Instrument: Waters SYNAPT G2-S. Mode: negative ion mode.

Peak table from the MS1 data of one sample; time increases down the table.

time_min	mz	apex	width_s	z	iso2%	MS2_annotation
3.21	443.151	1.8e3	45	-	-
3.21	193.085	1.5e3	17	-	-
3.27	264.087	2.8e4	21	-	-	C13H14NO5-
3.27	212.002	1.2e4	17	1	-
3.27	243.123	4.8e3	20	-	-
3.27	287.150	4.1e3	25	-	-
3.27	273.043	3.8e3	25	-	-
3.27	219.123	3.6e3	20	-	-
3.27	393.117	3.1e3	25	-	-
3.27	265.105	2.7e3	17	-	-
3.27	381.117	2.1e3	17	-	-
3.27	321.155	1.8e3	25	-	-
3.27	309.132	1.6e3	33	-	-
3.35	267.135	1.6e4	12	-	-
3.35	439.160	7.8e3	15	1	-
3.35	403.160	5.1e3	20	-	-
3.35	369.118	4.9e3	25	-	-
3.35	201.113	4.2e3	15	-	-
3.35	425.143	1.7e3	25	-	-
3.35	269.101	1.6e3	15	-	-
3.35	297.043	1.6e3	15	-	-
3.41	363.165	6.6e3	20	1	-
3.41	275.022	2.6e3	12	-	-
3.41	195.066	2.1e3	16	-	-
3.41	245.093	1.7e3	28	-	-
3.41	271.155	1.6e3	16	-	-
3.47	255.135	5.3e3	12	-	-
3.47	449.201	3.5e3	15	1	-
3.47	453.175	3.3e3	12	-	-
3.47	130.966	1.5e3	56	-	-
3.54	135.045	7.3e3	16	-	-
3.54	248.096	5.7e3	16	-	-
3.54	349.092	4.1e3	16	-	-
3.54	385.186	4.1e3	33	-	-
3.54	269.139	2.6e3	20	-	-
3.54	191.071	1.5e3	28	-	-
3.60	197.082	4.3e4	13	-	-
3.60	167.035	3.4e4	13	-	-
3.60	219.064	3.4e4	16	1	-
3.60	153.092	1.2e4	16	-	-
3.60	269.150	8.2e3	36	-	-
3.60	427.196	5.9e3	16	-	-
3.60	387.202	5.3e3	16	-	-
3.60	207.064	4.6e3	28	-	-
3.60	201.113	3.7e3	16	-	-
3.60	141.092	3.0e3	20	-	-
3.60	245.139	2.8e3	20	-	-
3.60	287.051	2.7e3	28	-	-
3.60	183.103	2.1e3	16	-	-
3.60	425.180	1.7e3	28	-	-
3.60	217.049	1.6e3	16	-	-
3.60	461.114	1.5e3	20	-	-
3.68	257.151	3.6e4	21	-	-	C12H21N2O4-
3.68	243.124	2.2e4	13	1	-
3.68	265.106	8.5e3	13	1	-
3.68	273.007	6.8e3	13	-	-
3.68	383.097	4.6e3	21	-	-
3.68	193.050	3.7e3	20	-	-
3.68	247.095	1.6e3	16	-	-
3.74	313.092	2.0e4	28	-	-
3.74	361.150	1.9e4	16	1	-
3.74	203.071	1.0e4	33	-	-
3.74	383.132	6.4e3	16	1	-
3.74	367.102	3.3e3	16	-	-
3.74	495.221	2.8e3	20	-	-
3.82	393.079	2.1e4	15	-	-
3.82	175.025	1.0e4	23	-	-
3.82	113.024	9.8e3	15	-	-
3.82	193.035	4.7e3	15	-	-
3.82	451.156	2.9e3	20	-	-
3.82	343.138	2.1e3	16	-	-
3.88	459.149	1.9e4	16	1	5
3.88	199.007	1.6e4	12	-	-	C8H7O4S-
3.88	385.167	1.6e4	20	-	-
3.88	481.130	8.9e3	16	1	-
3.88	231.123	4.6e3	15	-	-
3.88	245.092	4.0e3	15	-	-
3.88	119.050	2.7e3	28	-	-
3.88	253.106	2.4e3	20	-	-
3.88	377.143	2.3e3	28	-	-
3.88	473.129	1.7e3	16	-	-
3.93	359.134	1.2e4	16	-	-
3.93	245.139	1.0e4	15	-	-
3.93	289.165	8.3e3	12	1	-
3.93	183.102	6.9e3	15	-	-
3.93	427.120	6.6e3	15	-	-
3.93	457.133	5.9e3	20	-	-
3.93	267.120	4.8e3	23	-	-
3.93	311.147	3.3e3	12	-	-
3.93	479.114	2.9e3	23	-	-
3.93	399.165	2.6e3	12	-	-
3.93	453.137	2.4e3	15	-	-
3.93	247.155	2.3e3	40	-	-
3.93	363.164	1.8e3	28	-	-
3.93	451.123	1.6e3	36	-	-
3.93	149.061	1.5e3	25	-	-
3.93	227.128	1.5e3	23	-	-
3.93	429.135	1.5e3	20	-	-
4.01	425.144	3.9e4	16	-	-	C20H25O10-
4.01	273.043	1.6e4	13	-	-
4.01	271.061	1.9e3	16	-	-
4.07	217.144	1.5e3	23	-	-
4.07	153.092	1.5e3	21	-	-
4.15	447.091	5.2e4	12	1	4
4.15	469.073	2.2e4	12	1	-
4.15	241.108	7.6e3	25	1	-
4.15	263.089	4.5e3	28	1	-
4.15	537.060	2.3e3	16	-	-
4.15	197.118	1.8e3	33	-	-
4.15	287.150	1.7e3	20	-	-
4.21	447.186	5.4e3	16	-	-
4.21	297.043	1.9e3	12	-	-
4.29	187.097	1.0e5	15	-	-
4.29	209.079	5.5e4	15	-	-	C9H14NaO4-
4.29	277.067	7.4e3	20	-	-
4.29	539.248	2.0e3	20	1	-
4.29	375.165	1.5e3	20	-	-
4.34	433.207	2.4e3	20	-	-
4.34	431.192	1.8e3	16	1	-
4.34	443.154	1.4e3	20	-	-
4.40	219.064	1.6e3	25	-	-
4.40	565.224	1.4e3	16	-	-
4.48	495.222	2.0e4	16	-	-
4.48	243.124	1.1e4	16	1	-
4.48	265.105	5.8e3	16	-	-
4.48	203.071	4.2e3	20	-	-
4.48	449.202	4.2e3	28	-	-
4.48	525.232	2.6e3	20	-	-
4.48	389.144	1.7e3	40	-	-
4.54	269.150	5.5e5	16	1	1	C13H21N2O4-
4.54	337.137	2.7e4	16	-	-	C14H22N2NaO6-
4.54	361.149	1.3e4	16	-	-
4.54	145.062	8.9e3	16	-	-
4.54	405.124	3.4e3	21	-	-
4.54	375.164	2.3e3	16	-	-
4.62	345.155	8.3e5	12	1	-
4.62	405.175	6.3e4	13	1	-
4.62	413.141	5.4e4	12	-	-
4.62	691.315	3.7e4	8	-	-
4.62	267.121	3.4e4	13	-	-
4.62	227.128	2.2e4	16	-	-
4.62	427.157	1.0e4	21	-	-
4.62	481.129	5.8e3	12	-	-
4.62	445.206	2.9e3	13	-	-
4.62	445.077	2.9e3	28	-	-
4.62	209.118	2.5e3	16	-	-
4.62	449.106	2.5e3	21	-	-
4.62	295.116	1.9e3	25	-	-
4.62	385.167	1.5e3	33	-	-
4.68	201.023	5.6e3	20	-	-	C8H9O4S-
4.68	199.097	5.2e3	16	-	-
4.68	383.152	4.4e3	12	-	-
4.68	385.185	1.8e3	28	1	-
4.76	385.112	1.6e4	16	-	-
4.76	273.043	1.6e4	12	-	-
4.76	273.170	5.8e3	23	-	-
4.76	269.139	5.0e3	12	-	-
4.76	217.017	4.3e3	20	-	-
4.76	185.118	3.1e3	20	-	-
4.76	209.082	2.8e3	20	-	-
4.76	385.149	2.2e3	32	-	-
4.81	319.190	3.2e4	20	-	-
4.81	363.165	2.1e3	20	-	-
4.87	345.155	7.1e5	12	1	-	C16H25O8-
4.87	413.141	7.4e4	12	1	-
4.87	389.090	6.2e4	15	-	-
4.87	481.128	1.0e4	12	-	-
4.87	429.194	7.2e3	12	-	-
4.87	549.115	6.9e3	28	-	-
4.87	617.103	3.1e3	20	-	-
4.87	403.112	2.5e3	36	-	-
4.87	393.238	1.6e3	12	-	-
4.87	367.136	1.6e3	28	-	-
4.95	183.103	1.9e3	25	-	-
4.95	301.070	1.4e3	25	-	-
5.01	387.165	2.3e3	16	-	-
5.01	385.186	2.2e3	21	-	-
5.01	239.903	2.0e3	96	-	-
5.01	361.150	1.5e3	16	-	-
5.09	425.180	6.8e3	16	-	-
5.09	433.206	2.1e3	25	-	-
5.09	235.925	1.5e3	104	-	-
5.15	345.154	7.0e4	16	1	-
5.15	243.123	6.8e4	16	1	-
5.15	265.105	3.2e4	16	1	-	C12H18NaO5-
5.15	199.134	2.0e4	12	-	-
5.15	413.141	9.2e3	16	-	-
5.15	333.093	4.5e3	20	-	-
5.15	327.075	2.4e3	20	-	-
5.15	481.129	1.9e3	20	-	-
5.15	225.113	1.8e3	16	-	-
5.22	477.103	3.7e4	15	1	6	C22H21O12-
5.22	499.084	1.2e4	15	1	-
5.22	273.170	8.4e3	31	1	-
5.22	263.129	4.8e3	23	-	-
5.22	341.158	2.3e3	12	-	-
5.22	403.159	1.8e3	20	-	-
5.34	413.163	5.6e3	12	-	-
5.34	145.931	2.7e3	229	-	-
5.42	174.956	4.8e3	96	1	-
5.42	405.175	2.6e3	16	-	-
5.42	130.966	1.6e3	101	-	-
5.47	409.185	1.9e3	12	-	-
5.47	248.960	1.7e3	64	-	-
5.55	199.097	3.1e4	16	1	-
5.55	221.079	2.0e4	16	1	-
5.55	155.108	5.1e3	16	-	-
5.55	289.066	3.6e3	25	-	-
5.55	185.117	2.2e3	21	-	-
5.55	181.087	1.7e3	12	-	-
5.55	357.052	1.5e3	16	-	-
5.61	439.159	1.3e5	12	1	-	C21H27O10-
5.61	339.107	5.9e3	20	-	-
5.61	245.139	2.1e3	25	-	-
5.61	451.121	1.9e3	16	-	-
5.61	383.133	1.4e3	20	-	-
5.61	219.065	1.4e3	20	-	-
5.69	449.200	1.1e5	15	-	-
5.69	471.182	2.5e4	20	-	-
5.69	457.204	5.1e3	15	-	-
5.69	239.001	4.0e3	15	-	-
5.69	265.105	3.1e3	20	-	-
5.75	113.024	4.3e3	16	-	-
5.81	481.243	2.4e3	28	-	-
5.81	415.156	2.1e3	25	-	-
5.81	455.151	1.7e3	20	-	-
5.89	287.149	1.6e4	13	-	-
5.89	145.062	1.2e4	16	-	-
5.89	309.131	4.8e3	25	-	-
5.94	243.123	1.3e4	20	-	-
5.94	363.165	9.6e3	20	-	-
5.94	343.084	7.5e3	12	-	-
5.94	283.118	6.3e3	17	-	-
5.94	345.154	4.6e3	25	1	-
5.94	199.133	3.5e3	32	-	-
5.94	239.128	1.9e3	21	-	-
5.94	409.146	1.5e3	42	-	-
6.02	541.263	2.8e5	17	1	7
6.02	609.250	2.7e4	20	1	-
6.02	245.139	1.4e4	20	-	-
6.02	413.216	7.8e3	17	-	-
6.02	401.143	4.6e3	17	-	-
6.02	527.284	4.2e3	17	-	-
6.02	381.136	2.8e3	13	-	-
6.02	185.118	2.5e3	25	-	-
6.02	563.244	2.3e3	24	-	-
6.02	407.191	1.8e3	32	-	-
6.08	271.154	1.3e4	17	1	-
6.08	317.123	9.7e3	25	-	-
6.08	445.206	6.8e3	17	1	-
6.08	385.110	6.7e3	25	-	-
6.08	293.136	5.8e3	17	-	-
6.08	225.113	2.7e3	13	-	-
6.16	431.190	1.8e4	20	1	-
6.16	477.232	1.0e4	15	1	-
6.16	377.180	7.0e3	15	-	-
6.16	499.214	3.6e3	15	-	-
6.16	387.200	3.6e3	15	-	-
6.16	411.163	3.5e3	24	-	-
6.16	431.227	2.7e3	24	-	-
6.16	399.162	2.4e3	24	-	-
6.16	403.159	2.3e3	24	1	-
6.22	539.247	7.3e5	17	1	-
6.22	201.113	5.5e4	12	-	-
6.22	607.234	3.1e4	24	-	-
6.22	223.095	1.6e4	17	-	-
6.22	179.107	9.0e3	20	-	-
6.22	361.148	7.5e3	17	-	-
6.22	246.074	7.0e3	25	2	-
6.22	383.151	7.0e3	12	1	73
6.22	183.102	5.7e3	20	-	-
6.22	497.236	3.8e3	20	-	-
6.22	245.079	2.4e3	15	-	-
6.22	477.211	2.1e3	25	1	-
6.22	429.136	2.1e3	17	-	-
6.22	447.220	1.9e3	28	1	-
6.22	641.184	1.7e3	28	-	-
6.22	473.201	1.6e3	33	-	-
6.28	267.123	3.0e4	15	-	-
6.28	289.104	1.1e4	20	-	-
6.28	213.113	1.1e4	17	-	-
6.28	165.979	9.3e3	15	-	-
6.28	425.179	8.3e3	20	-	-
6.28	548.304	6.2e3	20	-	-
6.28	235.094	4.9e3	37	-	-
6.28	527.282	3.5e3	24	-	-
6.28	451.122	3.1e3	20	-	-
6.28	475.215	2.4e3	15	-	-
6.28	503.247	2.3e3	45	-	-
6.28	297.170	2.0e3	49	-	-
6.28	513.266	1.4e3	42	-	-
6.36	433.206	5.6e4	17	1	-
6.36	583.309	4.3e4	13	1	-
6.36	273.170	2.5e4	17	1	-
6.36	327.143	2.2e4	17	1	-
6.36	387.164	1.5e4	25	1	-
6.36	455.188	1.3e4	17	1	-
6.36	525.267	8.6e3	17	1	-
6.36	257.139	7.4e3	17	1	-
6.36	341.123	7.4e3	29	-	-
6.36	441.174	4.5e3	20	-	-
6.36	341.156	3.2e3	25	-	-
6.36	395.130	3.2e3	17	-	-
6.36	279.120	2.8e3	24	-	-
6.36	213.148	2.4e3	17	-	-
6.36	455.152	2.0e3	20	-	-
6.36	415.177	1.7e3	13	-	-
6.36	269.175	1.7e3	32	-	-
6.36	453.136	1.6e3	15	-	-
6.42	511.252	1.1e5	17	-	-	C26H39O10-
6.42	352.084	9.8e4	12	1	-	C16H18NO6S-
6.42	481.241	2.2e4	17	1	-
6.42	272.128	2.0e4	17	-	-
6.42	462.174	1.8e4	28	-	-
6.42	579.239	1.7e4	32	-	-
6.42	283.165	1.3e4	17	-	-
6.42	523.251	1.2e4	17	1	-
6.42	319.138	7.0e3	29	-	-
6.42	507.206	6.3e3	37	-	-
6.42	479.226	6.2e3	17	1	-
6.42	469.168	4.3e3	12	-	-
6.42	165.092	3.0e3	24	-	-
6.42	530.161	2.8e3	28	1	-
6.42	549.229	2.7e3	32	-	-
6.42	145.061	2.3e3	25	-	-
6.42	255.159	1.9e3	21	-	-
6.42	299.148	1.8e3	21	-	-
6.42	155.107	1.7e3	37	-	-
6.42	295.152	1.7e3	17	-	-
6.42	233.079	1.7e3	32	-	-
6.42	359.169	1.5e3	57	-	-
6.50	175.024	1.1e4	42	1	-
6.50	389.180	7.9e3	40	-	-
6.50	423.273	6.2e3	21	-	-
6.50	511.288	5.6e3	21	-	-
6.50	463.252	5.4e3	17	-	-
6.50	377.216	4.4e3	21	-	-
6.50	505.263	3.8e3	42	-	-
6.50	373.148	2.6e3	24	-	-
6.50	485.235	2.6e3	24	-	-
6.50	281.138	1.9e3	29	-	-
6.56	343.138	3.0e4	13	-	-
6.56	509.237	1.6e4	17	1	-
6.56	269.138	1.3e4	13	1	-
6.56	429.175	9.2e3	17	1	-
6.56	113.024	7.9e3	37	-	-
6.56	385.167	7.5e3	17	1	-
6.56	167.107	5.6e3	17	-	-
6.56	225.113	5.3e3	20	-	-
6.56	291.120	4.6e3	17	-	-
6.56	527.212	4.0e3	12	-	-
6.56	385.186	2.9e3	20	-	-
6.56	451.157	2.3e3	20	-	-
6.56	577.225	2.1e3	20	-	-
6.56	417.175	1.9e3	17	-	-
6.56	523.216	1.5e3	24	-	-
6.56	403.196	1.5e3	33	-	-
6.64	464.299	3.2e4	20	-	-
6.64	415.196	1.8e4	32	1	-
6.64	506.266	8.6e3	15	-	-
6.64	509.273	8.5e3	15	-	-
6.64	483.258	7.3e3	15	-	-
6.64	527.246	7.1e3	20	1	-
6.64	411.200	6.5e3	15	-	-
6.64	391.196	6.3e3	15	-	-
6.64	215.128	5.1e3	12	-	-
6.64	413.179	4.2e3	33	1	-
6.64	643.365	4.1e3	12	-	-
6.64	437.178	3.9e3	29	-	-
6.64	366.100	3.7e3	17	-	-
6.64	237.111	2.0e3	17	-	-
6.64	247.095	1.8e3	20	-	-
6.64	479.189	1.6e3	15	-	-
6.64	387.237	1.5e3	20	-	-
6.64	299.185	1.5e3	49	-	-
6.70	581.293	2.0e4	17	-	-
6.70	201.112	6.9e3	29	-	-
6.70	453.173	4.7e3	20	1	-
6.70	467.190	3.7e3	20	-	-
6.70	507.221	3.3e3	20	1	-
6.70	411.237	2.3e3	24	-	-
6.70	331.138	2.3e3	25	-	-
6.70	181.123	2.3e3	12	-	-
6.70	365.123	2.1e3	20	-	-
6.70	530.264	1.6e3	24	-	-
6.70	315.180	1.6e3	20	-	-
6.75	605.292	4.2e4	29	-	-
6.75	329.159	1.6e4	15	1	-
6.75	249.111	6.0e3	15	-	-
6.75	193.035	5.0e3	32	-	-
6.75	495.182	3.5e3	20	-	-
6.75	397.147	2.2e3	17	-	-
6.75	462.283	2.2e3	25	-	-
6.75	349.201	1.4e3	40	-	-
6.83	475.265	2.3e4	33	1	-
6.83	297.181	1.8e4	20	-	-
6.83	427.195	1.8e4	17	1	-
6.83	481.205	1.5e4	17	-	-
6.83	435.221	1.3e4	17	-	-
6.83	429.210	1.2e4	25	1	-
